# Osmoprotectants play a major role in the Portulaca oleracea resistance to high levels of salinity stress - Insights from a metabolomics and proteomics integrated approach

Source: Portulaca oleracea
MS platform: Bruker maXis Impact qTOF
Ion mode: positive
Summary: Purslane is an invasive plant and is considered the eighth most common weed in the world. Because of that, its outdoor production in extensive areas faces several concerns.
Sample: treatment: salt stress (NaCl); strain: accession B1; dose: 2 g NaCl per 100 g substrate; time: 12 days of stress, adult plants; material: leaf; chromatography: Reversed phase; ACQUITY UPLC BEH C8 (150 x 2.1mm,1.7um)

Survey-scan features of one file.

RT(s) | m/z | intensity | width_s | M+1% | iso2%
46 | 207.1 | 3.6e4 | 5 | 20 | -
46 | 110.0 | 3.5e4 | 5 | 9 | 16
46 | 243.0 | 3.1e4 | 4 | 14 | -
46 | 201.0 | 2.9e4 | 4 | - | -
46 | 263.0 | 2.9e4 | 4 | 18 | -
46 | 108.1 | 2.9e4 | 5 | - | -
46 | 99.0 | 1.7e4 | 3 | - | -
46 | 400.9 | 1.6e4 | 4 | - | -
46 | 183.0 | 1.6e4 | 4 | - | -
46 | 402.9 | 1.3e4 | 4 | - | -
46 | 287.0 | 1.2e4 | 4 | - | -
46 | 301.1 | 1.1e4 | 4 | - | -
46 | 401.9 | 1.1e4 | 3 | - | -
46 | 82.0 | 1.0e4 | 5 | - | -
46 | 299.0 | 1.0e4 | 3 | - | -
46 | 245.0 | 1.0e4 | 4 | - | -
46 | 79.0 | 1.0e4 | 5 | - | -
46 | 443.0 | 7.7e3 | 3 | 41 | -
46 | 446.9 | 6.8e3 | 3 | 41 | -
46 | 442.0 | 6.8e3 | 3 | - | -
46 | 315.0 | 6.4e3 | 3 | - | -
46 | 412.9 | 6.2e3 | 3 | 45 | -
46 | 430.9 | 6.0e3 | 4 | - | -
46 | 403.9 | 5.9e3 | 4 | - | -
46 | 111.0 | 5.1e3 | 5 | - | -
46 | 184.0 | 5.1e3 | 4 | - | -
46 | 175.1 | 5.0e3 | 4 | - | -
46 | 448.9 | 4.8e3 | 3 | - | -
46 | 411.9 | 4.5e3 | 3 | - | -
46 | 527.9 | 4.0e3 | 4 | - | -
46 | 583.4 | 4.0e3 | 3 | - | -
46 | 83.5 | 3.9e3 | 5 | - | -
46 | 445.0 | 3.7e3 | 3 | 44 | -
46 | 468.9 | 3.6e3 | 4 | - | -
46 | 382.9 | 3.5e3 | 3 | - | -
46 | 373.0 | 3.5e3 | 3 | - | -
46 | 269.9 | 3.3e3 | 3 | - | -
46 | 306.0 | 3.3e3 | 4 | - | -
46 | 554.9 | 3.2e3 | 3 | - | -
46 | 335.0 | 3.0e3 | 4 | - | -
46 | 334.0 | 3.0e3 | 3 | - | -
46 | 133.0 | 3.0e3 | 5 | - | -
46 | 754.9 | 2.9e3 | 3 | 76 | -
47 | 145.0 | 4.5e5 | 5 | - | -
47 | 189.1 | 7.8e4 | 4 | 19 | 15
47 | 163.0 | 6.5e4 | 5 | 16 | 15
47 | 88.5 | 5.2e4 | 6 | - | -
47 | 91.0 | 4.8e4 | 5 | - | -
47 | 87.0 | 4.7e4 | 5 | 14 | 17
47 | 241.0 | 4.5e4 | 3 | - | -
47 | 170.1 | 3.3e4 | 5 | 21 | 18
47 | 262.0 | 3.1e4 | 4 | - | -
47 | 105.0 | 3.0e4 | 5 | 5 | 14
47 | 80.0 | 2.7e4 | 6 | - | -
47 | 82.5 | 1.8e4 | 5 | - | -
47 | 203.1 | 1.8e4 | 3 | 25 | -
47 | 117.0 | 1.8e4 | 5 | - | -
47 | 242.0 | 1.8e4 | 4 | - | -
47 | 91.5 | 1.2e4 | 5 | - | -
47 | 100.6 | 1.0e4 | 5 | - | -
47 | 220.0 | 1.0e4 | 4 | - | -
47 | 203.0 | 9.5e3 | 3 | - | -
47 | 92.0 | 8.4e3 | 6 | - | -
47 | 305.0 | 7.7e3 | 4 | - | -
47 | 333.0 | 7.4e3 | 4 | - | -
47 | 526.9 | 7.2e3 | 4 | - | -
47 | 303.1 | 7.0e3 | 4 | - | -
47 | 109.1 | 6.7e3 | 5 | - | -
47 | 83.0 | 5.6e3 | 4 | - | -
47 | 514.9 | 5.5e3 | 3 | - | -
47 | 300.0 | 3.8e3 | 4 | - | -
47 | 307.0 | 3.4e3 | 4 | - | -
47 | 384.9 | 3.0e3 | 3 | - | -
47 | 404.9 | 3.0e3 | 4 | - | -
47 | 89.0 | 2.1e4 | 5 | - | -
47 | 97.5 | 8.4e3 | 6 | - | -
47 | 169.1 | 3.2e3 | 5 | - | -
47 | 135.1 | 5.8e3 | 5 | - | -
47 | 81.0 | 5.1e3 | 6 | - | -
47 | 106.0 | 4.0e3 | 5 | - | -
50 | 322.9 | 6.9e3 | 3 | - | -
50 | 320.9 | 1.7e4 | 2 | 18 | -
50 | 236.9 | 6.2e3 | 2 | - | -
50 | 488.8 | 5.2e3 | 2 | - | -
50 | 404.8 | 4.3e3 | 2 | - | -
50 | 472.8 | 3.8e3 | 2 | - | -
50 | 156.0 | 3.4e3 | 5 | - | -
51 | 290.8 | 7.6e4 | 2 | 4 | 26
51 | 122.9 | 3.5e4 | 2 | - | -
51 | 206.9 | 2.8e4 | 2 | - | -
51 | 274.9 | 1.9e4 | 2 | - | -
51 | 458.8 | 1.7e4 | 2 | - | -
51 | 526.8 | 1.1e4 | 2 | - | -
51 | 442.8 | 1.1e4 | 2 | - | -
51 | 544.7 | 9.1e3 | 2 | - | -
51 | 460.8 | 8.4e3 | 2 | - | -
51 | 208.9 | 6.8e3 | 3 | - | -
51 | 528.8 | 6.2e3 | 2 | - | -
51 | 374.8 | 5.9e3 | 2 | - | -
51 | 358.8 | 5.3e3 | 2 | - | -
51 | 444.8 | 5.1e3 | 2 | - | -
51 | 510.8 | 4.7e3 | 2 | - | -
51 | 276.9 | 4.0e3 | 3 | - | -
51 | 610.7 | 3.8e3 | 2 | - | -
51 | 426.8 | 3.3e3 | 2 | - | -
51 | 694.7 | 3.1e3 | 2 | - | -
51 | 542.7 | 1.7e4 | 2 | - | -
51 | 124.9 | 6.2e3 | 2 | - | -
51 | 189.2 | 3.8e3 | 2 | - | -
53 | 179.0 | 3.0e3 | 4 | - | -
54 | 286.1 | 3.9e3 | 2 | - | -
55 | 304.2 | 8.2e3 | 3 | - | -
55 | 219.0 | 5.3e3 | 2 | - | -
55 | 335.1 | 1.3e4 | 1 | - | -
55 | 181.1 | 5.3e3 | 3 | - | -
55 | 106.0 | 4.1e3 | 2 | - | -
56 | 88.0 | 7.7e3 | 3 | - | -
56 | 184.1 | 1.9e4 | 3 | - | -
56 | 134.0 | 1.7e4 | 3 | - | -
56 | 116.0 | 3.6e3 | 3 | - | -
56 | 104.1 | 3.9e4 | 3 | 5 | -
56 | 279.0 | 3.6e3 | 2 | - | -
57 | 261.0 | 5.5e3 | 5 | - | -
57 | 197.0 | 8.9e3 | 2 | - | -
57 | 147.1 | 7.1e3 | 3 | - | -
57 | 99.0 | 1.3e5 | 3 | - | -
57 | 117.0 | 4.3e3 | 3 | - | -
59 | 258.1 | 3.8e3 | 3 | - | -
59 | 141.1 | 3.6e3 | 2 | - | -
60 | 84.0 | 1.5e4 | 3 | - | -
60 | 293.1 | 1.3e4 | 3 | - | -
60 | 342.1 | 4.7e3 | 3 | - | -
60 | 148.1 | 6.3e4 | 3 | 7 | -
60 | 130.0 | 3.3e4 | 4 | 7 | -
60 | 141.1 | 6.6e3 | 3 | - | -
61 | 102.1 | 1.4e4 | 4 | - | -
61 | 177.1 | 1.2e4 | 3 | - | -
61 | 338.0 | 7.4e3 | 4 | 20 | -
61 | 442.1 | 6.8e3 | 3 | - | -
61 | 85.0 | 4.9e3 | 4 | - | -
61 | 113.0 | 3.3e3 | 3 | - | -
61 | 187.0 | 3.0e3 | 3 | - | -
61 | 195.1 | 7.1e4 | 4 | 9 | -
61 | 109.0 | 2.5e4 | 3 | 8 | -
61 | 127.0 | 1.5e4 | 3 | - | -
61 | 81.0 | 8.9e3 | 4 | - | -
61 | 212.1 | 6.4e3 | 5 | - | -
61 | 217.1 | 4.7e3 | 5 | - | -
61 | 193.1 | 3.9e3 | 4 | - | -
61 | 458.0 | 3.4e3 | 3 | - | -
61 | 428.1 | 3.0e3 | 3 | - | -
62 | 163.1 | 1.2e4 | 5 | 11 | -
62 | 180.1 | 3.8e3 | 4 | - | -
62 | 193.0 | 5.8e3 | 4 | - | -
62 | 145.0 | 1.0e4 | 4 | - | -
62 | 247.1 | 5.7e3 | 3 | - | -
62 | 173.0 | 4.0e3 | 3 | - | -
65 | 224.1 | 6.2e3 | 9 | - | -
68 | 242.1 | 3.9e3 | 5 | - | -
68 | 116.1 | 1.3e4 | 3 | - | -
69 | 138.1 | 3.2e4 | 3 | 8 | -
70 | 224.1 | 6.6e3 | 6 | - | -
70 | 189.0 | 9.2e3 | 8 | - | -
70 | 247.0 | 3.2e3 | 5 | - | -
71 | 405.0 | 3.5e3 | 2 | - | -
71 | 123.1 | 3.8e3 | 2 | - | -
72 | 153.1 | 6.4e3 | 3 | - | -
72 | 163.1 | 1.8e4 | 3 | 9 | -
72 | 360.1 | 1.7e4 | 3 | 17 | -
72 | 145.0 | 1.0e4 | 3 | - | -
72 | 325.1 | 9.5e3 | 3 | 21 | -
72 | 127.0 | 6.6e3 | 3 | - | -
72 | 113.1 | 3.6e3 | 2 | - | -
72 | 289.1 | 3.5e3 | 3 | - | -
73 | 702.3 | 5.4e3 | 3 | - | -
73 | 193.0 | 4.6e3 | 7 | - | -
73 | 175.0 | 4.6e3 | 7 | - | -
73 | 396.0 | 3.6e3 | 4 | - | -
73 | 224.1 | 1.4e4 | 2 | 17 | -
78 | 210.1 | 3.2e3 | 7 | - | -
82 | 365.1 | 4.1e3 | 14 | - | -
85 | 278.0 | 5.9e3 | 2 | - | -
87 | 89.0 | 9.6e3 | 5 | - | -
87 | 278.0 | 7.6e3 | 4 | - | -
87 | 117.0 | 5.0e3 | 6 | - | -
87 | 322.0 | 3.9e3 | 6 | - | -
87 | 323.0 | 4.1e3 | 6 | - | -
88 | 135.0 | 4.6e3 | 5 | - | -
88 | 157.0 | 5.3e3 | 6 | - | -
89 | 340.1 | 6.0e3 | 8 | - | -
92 | 121.1 | 6.1e3 | 258 | - | -
103 | 343.1 | 3.2e3 | 4 | - | -
105 | 662.2 | 5.2e3 | 4 | 37 | -
106 | 150.1 | 3.9e3 | 4 | - | -
149 | 407.0 | 3.2e3 | 2 | - | -
152 | 439.0 | 5.2e3 | 11 | - | -
153 | 402.1 | 6.6e3 | 9 | - | -
153 | 438.0 | 9.2e3 | 10 | - | -
153 | 308.0 | 4.3e3 | 7 | - | -
153 | 409.0 | 3.4e3 | 10 | - | -
154 | 129.0 | 4.8e4 | 7 | 6 | -
154 | 147.0 | 3.3e4 | 7 | 7 | -
154 | 215.0 | 1.7e4 | 11 | 10 | -
154 | 111.0 | 1.2e4 | 7 | - | -
154 | 193.0 | 4.4e4 | 7 | 7 | -
154 | 210.1 | 3.1e4 | 7 | 9 | 6
154 | 139.0 | 2.8e4 | 7 | 7 | -
154 | 157.0 | 2.1e4 | 7 | 10 | -
155 | 175.0 | 7.6e4 | 7 | 7 | -
155 | 394.0 | 8.5e3 | 10 | 29 | -
158 | 154.1 | 1.5e4 | 6 | - | -
159 | 137.1 | 1.6e4 | 6 | - | -
165 | 187.0 | 4.1e3 | 7 | - | -
166 | 222.1 | 6.7e3 | 8 | - | -
166 | 227.0 | 4.4e3 | 9 | - | -
201 | 86.1 | 3.0e3 | 9 | - | -
218 | 86.1 | 3.1e3 | 8 | - | -
218 | 137.1 | 4.9e4 | 10 | 11 | -
219 | 168.1 | 3.4e4 | 9 | 11 | -
285 | 224.1 | 3.4e4 | 7 | 13 | -
291 | 664.1 | 6.6e3 | 3 | 32 | -
306 | 532.2 | 3.5e3 | 5 | - | -
319 | 268.1 | 4.1e3 | 3 | - | -
321 | 664.2 | 4.1e3 | 4 | 40 | -
322 | 121.1 | 5.1e3 | 43 | - | -
322 | 180.1 | 3.0e3 | 5 | - | -
336 | 473.2 | 3.7e3 | 4 | - | -
337 | 237.1 | 3.6e3 | 2 | - | -
340 | 664.2 | 4.5e3 | 4 | 40 | -
345 | 194.1 | 9.8e3 | 7 | 18 | -
346 | 796.3 | 4.7e3 | 3 | 39 | -
346 | 287.1 | 4.1e3 | 4 | - | -
356 | 120.1 | 1.7e4 | 4 | - | -
356 | 166.1 | 7.6e3 | 4 | - | -
358 | 325.1 | 4.2e3 | 4 | - | -
358 | 796.3 | 3.4e3 | 3 | 60 | -
358 | 163.0 | 3.0e3 | 5 | - | -
365 | 458.2 | 3.7e3 | 3 | - | -
368 | 121.1 | 5.5e3 | 67 | - | -
369 | 436.1 | 6.4e3 | 2 | 27 | -
375 | 622.2 | 4.4e3 | 3 | - | -
382 | 355.1 | 4.0e3 | 4 | - | -
382 | 182.1 | 4.1e3 | 3 | - | -
383 | 496.2 | 3.3e3 | 3 | - | -
386 | 622.2 | 3.1e4 | 3 | 32 | 12
386 | 171.1 | 4.0e3 | 4 | - | -
390 | 182.1 | 5.1e3 | 3 | - | -
390 | 355.1 | 7.1e3 | 4 | - | -
392 | 339.1 | 1.2e4 | 6 | 15 | -
392 | 655.2 | 3.8e3 | 5 | - | -
393 | 317.1 | 8.7e3 | 4 | 15 | -
393 | 281.1 | 6.7e3 | 4 | - | -
393 | 180.1 | 3.9e3 | 4 | - | -
393 | 334.1 | 8.9e4 | 4 | 16 | 3
393 | 137.1 | 1.6e4 | 4 | 12 | -
393 | 650.3 | 6.6e3 | 4 | 47 | 22
393 | 263.1 | 6.5e3 | 4 | - | -
393 | 1002.3 | 3.5e3 | 4 | 59 | -
393 | 686.1 | 3.4e3 | 5 | 48 | -
394 | 155.1 | 2.0e4 | 4 | 10 | -
394 | 179.1 | 4.1e3 | 3 | - | -
394 | 145.0 | 3.4e3 | 3 | - | -
395 | 252.2 | 3.4e3 | 9 | - | -
398 | 206.0 | 3.4e3 | 3 | - | -
399 | 163.0 | 7.3e3 | 4 | - | -
403 | 208.1 | 3.5e3 | 3 | - | -
409 | 375.1 | 3.5e3 | 4 | - | -
409 | 239.1 | 4.6e3 | 3 | - | -
410 | 345.1 | 3.2e3 | 4 | - | -
410 | 433.1 | 4.1e3 | 4 | 45 | -
412 | 324.1 | 5.4e3 | 3 | - | -
412 | 368.1 | 4.0e3 | 3 | - | -
416 | 188.1 | 1.1e5 | 4 | 13 | 2
416 | 146.1 | 7.4e3 | 3 | - | -
417 | 205.1 | 3.6e4 | 3 | 13 | -
417 | 409.2 | 7.2e3 | 3 | 24 | -
417 | 159.1 | 4.0e3 | 4 | - | -
421 | 323.1 | 3.5e3 | 4 | - | -
421 | 318.2 | 4.5e3 | 3 | - | -
424 | 324.1 | 6.3e3 | 3 | - | -
424 | 368.1 | 5.6e3 | 4 | - | -
425 | 223.1 | 3.4e3 | 3 | - | -
426 | 241.1 | 5.5e3 | 3 | - | -
430 | 283.2 | 5.7e3 | 3 | - | -
436 | 147.0 | 8.2e3 | 8 | - | -
438 | 194.1 | 3.9e3 | 6 | - | -
444 | 208.1 | 7.4e3 | 4 | - | -
445 | 223.1 | 3.1e3 | 3 | - | -
446 | 255.1 | 7.4e3 | 3 | 19 | -
446 | 434.2 | 4.7e3 | 3 | 28 | -
447 | 163.0 | 3.9e3 | 4 | - | -
448 | 327.2 | 3.4e3 | 3 | - | -
448 | 177.1 | 4.5e3 | 6 | - | -
450 | 147.0 | 4.5e3 | 3 | - | -
453 | 699.2 | 1.8e4 | 3 | 43 | 19
453 | 160.0 | 1.6e4 | 3 | - | -
453 | 333.1 | 7.8e3 | 3 | 27 | -
453 | 191.1 | 6.2e3 | 4 | - | -
453 | 350.1 | 2.0e5 | 3 | 17 | 5
453 | 106.1 | 2.0e4 | 3 | - | -
453 | 174.1 | 1.4e4 | 4 | 15 | -
453 | 192.0 | 1.3e4 | 3 | 16 | -
454 | 372.1 | 4.5e3 | 4 | - | -
454 | 738.3 | 3.9e3 | 3 | 39 | -
455 | 209.1 | 6.3e3 | 3 | - | -
460 | 147.0 | 4.6e3 | 5 | - | -
462 | 175.1 | 3.9e3 | 3 | - | -
462 | 395.1 | 3.8e3 | 4 | - | -
462 | 374.1 | 1.7e4 | 3 | 23 | -
462 | 379.1 | 7.9e3 | 3 | - | -
462 | 177.1 | 7.5e3 | 3 | - | -
463 | 195.1 | 1.4e4 | 4 | 17 | -
465 | 406.2 | 1.1e4 | 4 | 23 | -
465 | 227.1 | 1.5e4 | 6 | 15 | -
465 | 411.2 | 7.0e3 | 6 | 23 | -
466 | 225.1 | 4.8e3 | 4 | - | -
466 | 409.2 | 4.0e3 | 4 | - | -
470 | 149.0 | 5.4e3 | 13 | - | -
474 | 225.1 | 4.2e3 | 3 | - | -
478 | 666.2 | 4.4e3 | 3 | 41 | -
480 | 177.1 | 5.1e3 | 5 | - | -
484 | 209.1 | 8.8e3 | 3 | - | -
486 | 345.1 | 7.4e3 | 5 | - | -
486 | 375.1 | 3.8e3 | 6 | - | -
486 | 696.2 | 3.9e3 | 3 | 34 | -
487 | 990.3 | 1.2e4 | 3 | 56 | 22
496 | 121.1 | 5.6e3 | 340 | - | -
498 | 610.3 | 3.7e3 | 4 | - | -
499 | 382.1 | 7.1e3 | 4 | 26 | -
502 | 858.2 | 1.0e4 | 4 | 48 | 16
502 | 828.2 | 5.0e3 | 4 | 56 | -
502 | 268.1 | 3.2e3 | 4 | - | -
502 | 339.1 | 4.1e3 | 5 | - | -
502 | 195.1 | 3.4e3 | 5 | - | -
503 | 223.1 | 3.8e3 | 4 | - | -
503 | 225.1 | 7.5e3 | 4 | 20 | -
504 | 349.1 | 3.1e3 | 5 | - | -
504 | 177.1 | 4.5e3 | 3 | - | -
506 | 1004.3 | 4.2e4 | 4 | - | -
516 | 1004.3 | 8.0e3 | 4 | - | -
517 | 289.2 | 4.2e3 | 4 | - | -
520 | 241.1 | 2.9e3 | 4 | - | -
521 | 374.1 | 3.1e3 | 5 | - | -
523 | 842.3 | 2.6e4 | 4 | 41 | 17
523 | 339.1 | 1.0e4 | 4 | 24 | -
528 | 872.3 | 1.6e4 | 4 | 49 | 16
531 | 221.1 | 3.3e4 | 4 | 19 | -
531 | 418.2 | 2.1e4 | 3 | 27 | -
531 | 423.2 | 5.8e3 | 4 | - | -
531 | 167.1 | 3.2e3 | 4 | - | -
531 | 383.2 | 1.1e4 | 4 | - | -
531 | 818.4 | 3.8e3 | 3 | 60 | -
536 | 219.1 | 4.3e3 | 4 | - | -
536 | 237.1 | 4.7e3 | 4 | - | -
548 | 269.1 | 3.9e3 | 4 | - | -
550 | 338.2 | 5.6e3 | 4 | - | -
551 | 320.2 | 9.7e3 | 4 | 23 | -
553 | 693.3 | 4.1e3 | 4 | 39 | -
558 | 388.2 | 5.6e3 | 4 | 29 | -
573 | 253.1 | 3.0e3 | 4 | - | -
574 | 271.2 | 5.6e3 | 4 | - | -
591 | 441.2 | 3.0e3 | 5 | - | -
591 | 401.2 | 3.0e3 | 7 | - | -
598 | 693.3 | 9.1e3 | 4 | 47 | -
598 | 337.1 | 4.8e3 | 4 | - | -
599 | 340.2 | 3.8e3 | 4 | - | -
601 | 304.2 | 4.1e3 | 4 | - | -
602 | 322.2 | 5.4e3 | 4 | - | -
618 | 343.1 | 3.1e3 | 4 | - | -
634 | 308.2 | 4.8e3 | 3 | - | -
635 | 488.3 | 6.0e3 | 4 | - | -
635 | 326.2 | 2.5e4 | 4 | 27 | -
646 | 84.1 | 9.6e3 | 327 | - | -
659 | 177.0 | 3.1e3 | 3 | - | -
659 | 577.2 | 3.0e3 | 5 | 39 | -
660 | 357.1 | 7.6e3 | 5 | - | -
660 | 339.1 | 5.7e3 | 4 | - | -
660 | 177.1 | 3.2e3 | 2 | - | -
676 | 137.1 | 4.0e3 | 5 | - | -
677 | 594.3 | 3.1e3 | 5 | 42 | -
677 | 420.2 | 3.6e3 | 5 | - | -
696 | 226.2 | 1.9e4 | 4 | 17 | -
742 | 102.1 | 3.6e3 | 255 | - | -
755 | 250.2 | 3.2e3 | 9 | - | -
756 | 228.2 | 6.8e3 | 10 | 19 | -
756 | 211.2 | 3.1e3 | 10 | - | -
757 | 193.2 | 3.2e3 | 10 | - | -
767 | 158.2 | 4.4e3 | 7 | - | -
777 | 87.0 | 9.7e3 | 134 | - | -
778 | 256.3 | 3.2e3 | 5 | - | -
787 | 318.3 | 3.5e3 | 3 | - | -
790 | 118.1 | 1.0e4 | 194 | - | -
795 | 193.0 | 1.5e4 | 4 | - | -
795 | 211.0 | 1.1e4 | 4 | - | -
807 | 98.5 | 4.4e3 | 93 | - | -
807 | 96.0 | 5.8e3 | 97 | - | -
817 | 193.0 | 1.2e4 | 4 | - | -
817 | 211.0 | 7.5e3 | 4 | - | -
817 | 323.1 | 3.2e3 | 3 | - | -
828 | 288.3 | 3.5e3 | 6 | - | -
